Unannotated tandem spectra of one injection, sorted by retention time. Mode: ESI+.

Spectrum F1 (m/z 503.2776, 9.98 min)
m/z | 87.041 | 168.033 | 281.139 | 343.173 | 397.184 | 418.988 | 455.294 | 457.285 | 458.282 | 478.311 | 500.356 | 501.322 | 501.373 | 501.494 | 503.284
rel_int | 30 | 26 | 41 | 48 | 41 | 29 | 35 | 109 | 27 | 37 | 34 | 113 | 45 | 35 | 999

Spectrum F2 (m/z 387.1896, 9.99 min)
m/z | 89.058 | 97.059 | 169.091 | 190.952 | 215.123 | 233.119 | 307.169 | 339.348 | 341.197 | 342.193 | 379.392 | 383.662 | 385.210 | 385.256 | 385.290
rel_int | 268 | 154 | 154 | 148 | 126 | 183 | 108 | 137 | 365 | 177 | 160 | 126 | 160 | 999 | 308

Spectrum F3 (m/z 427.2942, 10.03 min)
m/z | 87.041 | 90.975 | 98.915 | 130.128 | 168.167 | 172.115 | 179.091 | 253.109 | 258.939 | 261.085 | 311.128 | 311.295 | 316.192 | 322.223 | 383.017 | 388.104 | 407.193 | 423.492 | 424.458 | 425.139 | 425.285 | 425.444
rel_int | 840 | 954 | 522 | 681 | 704 | 999 | 704 | 477 | 568 | 613 | 500 | 704 | 454 | 454 | 454 | 522 | 500 | 477 | 545 | 613 | 431 | 500

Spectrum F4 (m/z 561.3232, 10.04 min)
m/z | 117.090 | 147.071 | 183.068 | 200.962 | 264.259 | 271.308 | 282.278 | 297.083 | 299.143 | 310.306 | 327.345 | 457.291 | 457.329 | 515.319 | 535.243 | 536.366 | 546.547 | 558.376 | 558.544 | 559.379 | 559.516 | 561.326
rel_int | 28 | 26 | 33 | 27 | 28 | 34 | 70 | 28 | 27 | 43 | 44 | 32 | 27 | 46 | 29 | 24 | 26 | 39 | 24 | 790 | 179 | 999

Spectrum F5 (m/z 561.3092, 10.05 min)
m/z | 124.076 | 132.991 | 243.115 | 282.282 | 283.288 | 293.170 | 299.305 | 310.311 | 311.017 | 313.197 | 399.231 | 415.282 | 419.028 | 469.694 | 485.235 | 515.325 | 558.313 | 558.364 | 559.215 | 559.309 | 559.384 | 559.510
rel_int | 36 | 34 | 42 | 25 | 34 | 42 | 31 | 79 | 45 | 33 | 31 | 36 | 42 | 27 | 30 | 96 | 31 | 42 | 36 | 79 | 999 | 283

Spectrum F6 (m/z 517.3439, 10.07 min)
m/z | 81.068 | 84.044 | 120.983 | 203.807 | 277.172 | 309.072 | 309.285 | 311.140 | 384.276 | 387.989 | 400.787 | 404.895 | 412.177 | 435.360 | 456.136 | 469.317 | 472.294 | 479.318 | 515.258 | 515.315 | 515.355 | 517.336
rel_int | 52 | 45 | 47 | 38 | 35 | 37 | 40 | 45 | 49 | 37 | 49 | 44 | 61 | 31 | 47 | 77 | 37 | 45 | 115 | 313 | 999 | 358

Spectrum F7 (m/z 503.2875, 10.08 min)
m/z | 168.069 | 205.167 | 276.046 | 284.812 | 299.152 | 333.838 | 355.236 | 396.177 | 415.223 | 441.005 | 444.336 | 445.027 | 445.228 | 455.174 | 457.277 | 458.260 | 485.300 | 500.343 | 500.397 | 501.304 | 501.377 | 503.282
rel_int | 46 | 55 | 48 | 36 | 34 | 45 | 41 | 34 | 46 | 50 | 52 | 55 | 36 | 82 | 126 | 46 | 68 | 32 | 36 | 52 | 103 | 999

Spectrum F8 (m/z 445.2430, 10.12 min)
m/z | 107.967 | 165.091 | 209.092 | 226.265 | 284.150 | 285.135 | 329.206 | 389.268 | 399.233 | 400.211 | 442.734 | 443.236 | 443.297 | 443.337 | 445.237
rel_int | 41 | 52 | 70 | 37 | 41 | 43 | 33 | 43 | 154 | 56 | 54 | 33 | 179 | 187 | 999

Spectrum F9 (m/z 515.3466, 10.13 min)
m/z | 141.090 | 186.875 | 199.961 | 318.804 | 400.009 | 401.721 | 411.121 | 414.410 | 430.990 | 448.239 | 467.340 | 469.308 | 470.298 | 475.044 | 512.511 | 513.233 | 513.402 | 513.524
rel_int | 458 | 604 | 458 | 916 | 520 | 770 | 333 | 541 | 728 | 354 | 562 | 958 | 437 | 437 | 999 | 375 | 853 | 520

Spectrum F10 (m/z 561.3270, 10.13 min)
m/z | 87.038 | 101.096 | 105.070 | 214.144 | 226.188 | 271.110 | 281.296 | 282.279 | 310.315 | 386.411 | 390.971 | 399.236 | 418.127 | 457.279 | 469.314 | 515.321 | 516.333 | 543.043 | 558.520 | 559.381 | 559.517 | 561.323
rel_int | 35 | 44 | 33 | 36 | 58 | 49 | 88 | 30 | 76 | 47 | 42 | 53 | 38 | 64 | 38 | 186 | 50 | 50 | 45 | 999 | 262 | 949

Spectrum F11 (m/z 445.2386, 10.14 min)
m/z | 135.041 | 208.206 | 226.116 | 261.150 | 310.239 | 341.192 | 360.988 | 399.235 | 402.793 | 417.308 | 442.367 | 443.300 | 443.336 | 445.240
rel_int | 42 | 71 | 51 | 61 | 87 | 83 | 47 | 109 | 38 | 44 | 38 | 225 | 192 | 999

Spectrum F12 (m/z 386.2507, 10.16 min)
m/z | 81.066 | 109.100 | 210.987 | 278.989 | 279.700 | 284.161 | 289.203 | 320.884 | 338.338 | 339.300 | 339.345 | 340.350 | 341.193 | 383.268 | 384.285
rel_int | 187 | 457 | 280 | 215 | 149 | 149 | 299 | 196 | 999 | 187 | 345 | 149 | 317 | 177 | 383

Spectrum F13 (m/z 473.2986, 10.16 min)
m/z | 80.947 | 98.984 | 117.089 | 136.979 | 272.113 | 385.102 | 395.261 | 435.357 | 471.324
rel_int | 63 | 140 | 51 | 95 | 63 | 54 | 63 | 67 | 999

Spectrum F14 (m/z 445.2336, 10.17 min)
m/z | 82.942 | 151.150 | 162.907 | 201.024 | 220.968 | 275.142 | 276.991 | 279.086 | 291.229 | 341.196 | 372.233 | 395.215 | 398.261 | 399.193 | 399.232 | 400.239 | 420.010 | 426.983 | 442.363 | 442.994 | 443.283 | 443.332
rel_int | 190 | 280 | 270 | 270 | 200 | 240 | 270 | 360 | 310 | 490 | 300 | 210 | 220 | 280 | 740 | 250 | 260 | 230 | 290 | 200 | 660 | 999

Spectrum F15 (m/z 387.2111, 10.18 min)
m/z | 153.090 | 222.974 | 262.101 | 311.228 | 341.188 | 363.029 | 385.119 | 385.257
rel_int | 125 | 185 | 141 | 119 | 342 | 130 | 163 | 999

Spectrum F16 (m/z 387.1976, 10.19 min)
m/z | 174.990 | 220.972 | 243.205 | 268.972 | 283.150 | 341.201 | 343.282 | 370.379 | 385.260 | 387.200
rel_int | 62 | 39 | 43 | 52 | 39 | 39 | 33 | 58 | 348 | 999

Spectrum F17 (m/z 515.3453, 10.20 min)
m/z | 84.040 | 89.057 | 161.115 | 173.062 | 278.811 | 280.818 | 297.840 | 319.303 | 428.153 | 458.353 | 469.349 | 472.927 | 479.319 | 480.106 | 486.445 | 513.351 | 513.398
rel_int | 891 | 783 | 513 | 621 | 999 | 540 | 432 | 459 | 540 | 513 | 864 | 432 | 540 | 648 | 621 | 486 | 971

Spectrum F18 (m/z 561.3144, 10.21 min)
m/z | 117.094 | 124.039 | 183.066 | 235.237 | 251.101 | 266.226 | 310.309 | 313.308 | 331.857 | 343.203 | 358.245 | 467.368 | 469.271 | 479.316 | 515.323 | 516.227 | 517.334 | 541.435 | 542.272 | 558.381 | 559.381 | 559.516
rel_int | 130 | 70 | 70 | 73 | 80 | 70 | 143 | 89 | 159 | 64 | 89 | 60 | 70 | 137 | 159 | 105 | 70 | 64 | 60 | 64 | 999 | 464

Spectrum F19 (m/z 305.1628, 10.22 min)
m/z | 269.158 | 278.170 | 285.279 | 303.126
rel_int | 749 | 708 | 791 | 999

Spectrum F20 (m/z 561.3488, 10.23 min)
m/z | 97.061 | 121.102 | 231.161 | 282.281 | 310.310 | 311.312 | 373.679 | 395.162 | 443.292 | 459.308 | 467.301 | 475.294 | 479.322 | 515.309 | 516.319 | 541.400 | 545.342 | 558.449 | 559.319 | 559.379 | 559.513 | 559.697
rel_int | 32 | 30 | 29 | 64 | 51 | 27 | 25 | 33 | 32 | 42 | 32 | 30 | 75 | 38 | 37 | 33 | 29 | 40 | 58 | 999 | 212 | 32

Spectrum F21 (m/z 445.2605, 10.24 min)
m/z | 138.040 | 191.110 | 257.236 | 295.176 | 336.978 | 341.185 | 348.895 | 399.239 | 400.256 | 428.216 | 442.314 | 443.297 | 443.334
rel_int | 169 | 149 | 233 | 143 | 156 | 130 | 253 | 577 | 214 | 104 | 110 | 545 | 999

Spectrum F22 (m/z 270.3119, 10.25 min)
m/z | 82.942 | 85.097 | 173.108 | 189.120 | 268.257 | 270.315
rel_int | 58 | 61 | 70 | 96 | 75 | 999

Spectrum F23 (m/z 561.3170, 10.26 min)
m/z | 99.080 | 124.082 | 224.130 | 282.274 | 310.319 | 394.968 | 404.192 | 457.275 | 458.280 | 495.002 | 499.715 | 501.525 | 501.669 | 515.322 | 521.776 | 533.344 | 544.454 | 558.418 | 559.381 | 559.522 | 559.594 | 561.320
rel_int | 33 | 33 | 33 | 31 | 40 | 29 | 31 | 36 | 33 | 31 | 49 | 39 | 39 | 146 | 42 | 55 | 42 | 32 | 647 | 182 | 29 | 999

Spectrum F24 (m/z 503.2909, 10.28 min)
m/z | 80.943 | 117.092 | 168.079 | 286.140 | 293.108 | 337.190 | 339.053 | 452.222 | 457.291 | 484.304 | 484.516 | 499.342 | 500.338 | 500.381 | 501.211 | 501.347 | 501.378
rel_int | 225 | 255 | 304 | 255 | 245 | 274 | 216 | 225 | 392 | 166 | 274 | 157 | 157 | 235 | 235 | 999 | 695

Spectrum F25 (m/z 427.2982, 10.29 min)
m/z | 87.050 | 90.976 | 109.048 | 237.226 | 325.898 | 357.203 | 358.979 | 381.245 | 382.935 | 390.133 | 397.069 | 399.039 | 419.306 | 423.020 | 425.178 | 425.332 | 427.302
rel_int | 51 | 74 | 51 | 39 | 33 | 74 | 70 | 74 | 51 | 72 | 49 | 54 | 76 | 35 | 47 | 51 | 999

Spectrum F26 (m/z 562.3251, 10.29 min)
m/z | 150.099 | 157.121 | 221.137 | 227.204 | 282.281 | 294.784 | 296.254 | 299.310 | 310.312 | 341.174 | 371.068 | 432.831 | 457.270 | 479.245 | 506.558 | 515.319 | 518.097 | 559.380 | 559.529 | 560.381 | 560.513 | 562.331
rel_int | 54 | 91 | 54 | 61 | 82 | 58 | 113 | 100 | 165 | 54 | 82 | 67 | 95 | 67 | 65 | 76 | 61 | 999 | 340 | 453 | 193 | 449

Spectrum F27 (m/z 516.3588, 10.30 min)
m/z | 81.029 | 166.088 | 190.901 | 226.178 | 226.924 | 283.265 | 349.046 | 356.922 | 381.306 | 404.121 | 445.243 | 469.320 | 470.945 | 475.370 | 479.322 | 484.278 | 497.027 | 501.213 | 512.734 | 513.336 | 514.410 | 516.357
rel_int | 87 | 135 | 111 | 101 | 71 | 74 | 84 | 135 | 71 | 91 | 77 | 101 | 84 | 74 | 188 | 84 | 124 | 71 | 91 | 111 | 124 | 999

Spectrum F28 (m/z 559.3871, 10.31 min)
m/z | 87.044 | 133.083 | 176.064 | 226.941 | 289.158 | 319.214 | 364.727 | 368.182 | 371.224 | 372.391 | 441.315 | 495.305 | 510.985 | 515.312 | 556.365 | 556.413 | 556.532 | 557.260 | 557.312 | 557.371 | 557.513 | 559.384
rel_int | 190 | 59 | 52 | 63 | 48 | 59 | 48 | 48 | 57 | 98 | 74 | 57 | 48 | 153 | 48 | 63 | 57 | 48 | 52 | 111 | 66 | 999

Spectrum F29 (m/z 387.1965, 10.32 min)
m/z | 90.957 | 216.927 | 224.129 | 251.009 | 282.330 | 283.154 | 338.379 | 341.194 | 342.166 | 360.263 | 379.466 | 383.354 | 385.254 | 387.198
rel_int | 38 | 39 | 41 | 28 | 29 | 29 | 60 | 102 | 38 | 54 | 52 | 23 | 289 | 999

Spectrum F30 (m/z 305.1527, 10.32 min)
m/z | 303.104 | 303.145
rel_int | 361 | 999

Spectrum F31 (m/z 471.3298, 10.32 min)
m/z | 80.057 | 149.129 | 274.189 | 389.271 | 406.220 | 429.286 | 468.414 | 468.539 | 468.842 | 469.215 | 469.307 | 469.349 | 469.432 | 471.330
rel_int | 98 | 79 | 60 | 49 | 82 | 52 | 68 | 54 | 52 | 131 | 60 | 90 | 82 | 999

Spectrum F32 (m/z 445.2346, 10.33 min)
m/z | 123.044 | 194.025 | 255.220 | 279.979 | 285.812 | 323.139 | 346.190 | 376.305 | 386.291 | 387.241 | 399.220 | 400.224 | 442.361 | 443.294 | 443.338
rel_int | 369 | 243 | 153 | 243 | 279 | 153 | 162 | 189 | 243 | 234 | 171 | 180 | 162 | 856 | 999

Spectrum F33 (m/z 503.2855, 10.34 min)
m/z | 80.945 | 107.969 | 117.958 | 123.041 | 152.005 | 168.075 | 197.055 | 198.081 | 249.091 | 302.279 | 357.187 | 362.996 | 399.243 | 439.898 | 457.289 | 458.288 | 467.542 | 500.319 | 500.421 | 501.339 | 501.375 | 503.283
rel_int | 31 | 49 | 38 | 38 | 42 | 41 | 42 | 35 | 36 | 36 | 47 | 46 | 42 | 39 | 36 | 42 | 79 | 58 | 50 | 66 | 104 | 999

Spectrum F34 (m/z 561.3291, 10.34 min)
m/z | 124.082 | 162.903 | 183.192 | 268.981 | 280.250 | 281.301 | 282.288 | 342.908 | 393.205 | 469.322 | 486.251 | 504.330 | 515.314 | 516.314 | 558.321 | 558.424 | 558.895 | 559.303 | 559.378 | 559.516 | 559.568 | 561.323
rel_int | 65 | 42 | 42 | 42 | 41 | 60 | 71 | 42 | 46 | 51 | 51 | 39 | 99 | 44 | 39 | 37 | 37 | 101 | 999 | 235 | 39 | 725

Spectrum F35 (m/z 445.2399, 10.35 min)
m/z | 115.966 | 167.883 | 191.119 | 217.061 | 241.139 | 263.057 | 274.188 | 306.877 | 336.887 | 341.201 | 342.688 | 357.180 | 360.185 | 389.714 | 390.200 | 399.236 | 400.244 | 404.978 | 408.297 | 443.299 | 443.340 | 445.241
rel_int | 28 | 35 | 52 | 48 | 35 | 34 | 44 | 46 | 32 | 69 | 52 | 27 | 34 | 44 | 37 | 145 | 70 | 28 | 37 | 134 | 79 | 999

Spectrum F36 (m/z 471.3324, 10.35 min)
m/z | 80.938 | 87.042 | 142.167 | 245.955 | 251.802 | 301.019 | 348.218 | 405.170 | 432.521 | 468.356 | 468.378 | 468.785 | 469.430 | 469.821
rel_int | 579 | 649 | 333 | 631 | 543 | 579 | 491 | 526 | 403 | 315 | 350 | 456 | 999 | 456

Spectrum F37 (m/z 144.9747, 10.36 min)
m/z | 75.943 | 117.981 | 121.965 | 123.964 | 131.961 | 133.964 | 135.993
rel_int | 15 | 13 | 999 | 29 | 150 | 14 | 11

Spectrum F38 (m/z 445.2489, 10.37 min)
m/z | 89.061 | 165.922 | 183.060 | 205.194 | 260.047 | 311.004 | 321.993 | 351.346 | 353.325 | 354.309 | 358.200 | 380.956 | 399.229 | 400.228 | 408.700 | 443.247 | 443.299 | 445.243
rel_int | 110 | 70 | 67 | 81 | 87 | 72 | 52 | 55 | 46 | 55 | 55 | 67 | 194 | 55 | 116 | 58 | 376 | 999

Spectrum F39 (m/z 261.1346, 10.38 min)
m/z | 116.975 | 238.883 | 256.883 | 261.135
rel_int | 61 | 61 | 61 | 999

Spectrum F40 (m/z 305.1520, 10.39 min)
m/z | 204.079 | 208.947 | 231.063 | 273.209 | 289.121 | 303.111 | 303.180 | 303.290 | 305.156
rel_int | 97 | 80 | 53 | 104 | 90 | 84 | 70 | 110 | 999

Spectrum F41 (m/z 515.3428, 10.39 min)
m/z | 90.975 | 98.984 | 137.053 | 171.141 | 243.102 | 263.234 | 281.814 | 282.140 | 285.146 | 326.799 | 405.169 | 427.275 | 472.929 | 488.456 | 491.813 | 499.434 | 512.262 | 512.358 | 512.500 | 512.840 | 513.408 | 513.524
rel_int | 491 | 999 | 491 | 599 | 691 | 527 | 436 | 418 | 418 | 400 | 436 | 563 | 563 | 799 | 436 | 581 | 454 | 527 | 545 | 454 | 454 | 454

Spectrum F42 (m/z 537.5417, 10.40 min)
m/z | 101.071 | 129.054 | 203.142 | 254.263 | 255.291 | 256.263 | 281.294 | 282.278 | 283.283 | 299.305 | 300.105 | 317.960 | 319.805 | 337.804 | 354.044 | 470.091 | 477.255 | 489.804 | 497.275 | 534.571 | 535.282 | 537.539
rel_int | 74 | 61 | 58 | 69 | 77 | 64 | 239 | 999 | 90 | 144 | 90 | 82 | 80 | 53 | 69 | 109 | 69 | 167 | 58 | 58 | 58 | 505

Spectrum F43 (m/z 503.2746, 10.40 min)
m/z | 83.087 | 88.047 | 153.134 | 167.064 | 193.054 | 239.765 | 241.104 | 333.005 | 333.210 | 397.448 | 411.270 | 428.306 | 437.230 | 457.254 | 457.287 | 458.281 | 459.284 | 489.300 | 501.195 | 501.352
rel_int | 450 | 352 | 408 | 310 | 267 | 492 | 408 | 380 | 521 | 380 | 267 | 281 | 295 | 450 | 802 | 366 | 464 | 253 | 281 | 999

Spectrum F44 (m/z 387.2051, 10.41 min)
m/z | 82.999 | 87.041 | 109.097 | 119.006 | 159.118 | 185.013 | 231.029 | 240.232 | 299.150 | 299.298 | 341.194 | 342.125 | 342.195 | 385.225 | 385.259 | 385.318 | 387.201
rel_int | 68 | 65 | 51 | 70 | 36 | 66 | 57 | 57 | 59 | 63 | 108 | 57 | 51 | 101 | 492 | 32 | 999

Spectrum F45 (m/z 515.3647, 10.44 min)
m/z | 222.981 | 297.866 | 309.812 | 328.788 | 378.287 | 409.791 | 411.269 | 435.357 | 469.324 | 509.980 | 512.412 | 512.484 | 513.323 | 513.516
rel_int | 789 | 578 | 657 | 605 | 789 | 578 | 657 | 420 | 999 | 552 | 526 | 631 | 946 | 920

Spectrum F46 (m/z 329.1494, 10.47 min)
m/z | 90.974 | 119.083 | 207.126 | 208.120 | 242.283 | 263.890 | 283.155 | 311.294
rel_int | 999 | 636 | 818 | 818 | 575 | 575 | 878 | 545

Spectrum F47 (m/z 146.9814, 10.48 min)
m/z | 93.066 | 123.964 | 133.957 | 146.982
rel_int | 46 | 999 | 106 | 144

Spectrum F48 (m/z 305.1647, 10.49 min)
m/z | 113.060 | 114.036 | 227.025 | 303.148
rel_int | 558 | 999 | 793 | 822

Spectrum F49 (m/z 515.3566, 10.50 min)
m/z | 139.035 | 185.115 | 256.267 | 260.952 | 264.266 | 282.315 | 305.317 | 329.164 | 369.222 | 429.286 | 446.970 | 450.661 | 458.364 | 466.303 | 471.003 | 475.945 | 494.997 | 497.204 | 499.292 | 513.326 | 513.413 | 515.358
rel_int | 32 | 38 | 47 | 36 | 29 | 57 | 38 | 36 | 29 | 24 | 24 | 25 | 32 | 29 | 27 | 28 | 28 | 35 | 31 | 28 | 66 | 999

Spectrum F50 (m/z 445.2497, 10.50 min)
m/z | 117.093 | 189.114 | 209.009 | 251.037 | 287.166 | 301.176 | 336.038 | 343.180 | 345.191 | 353.794 | 359.028 | 365.120 | 384.274 | 399.234 | 399.256 | 423.969 | 442.367 | 443.248 | 443.297 | 443.333
rel_int | 500 | 256 | 307 | 282 | 230 | 333 | 230 | 320 | 218 | 589 | 269 | 295 | 230 | 218 | 282 | 282 | 563 | 346 | 896 | 999

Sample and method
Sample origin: Homo sapiens
MS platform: maXis
Study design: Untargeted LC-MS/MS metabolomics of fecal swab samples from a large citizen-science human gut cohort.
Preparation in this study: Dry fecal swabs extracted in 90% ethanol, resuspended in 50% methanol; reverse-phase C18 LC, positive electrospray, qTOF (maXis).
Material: feces
Clinical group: unhealthy (not otherwise specified)
Extract: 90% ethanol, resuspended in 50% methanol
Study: AmericanGut3K dataset
Tags: Fecal
MassIVE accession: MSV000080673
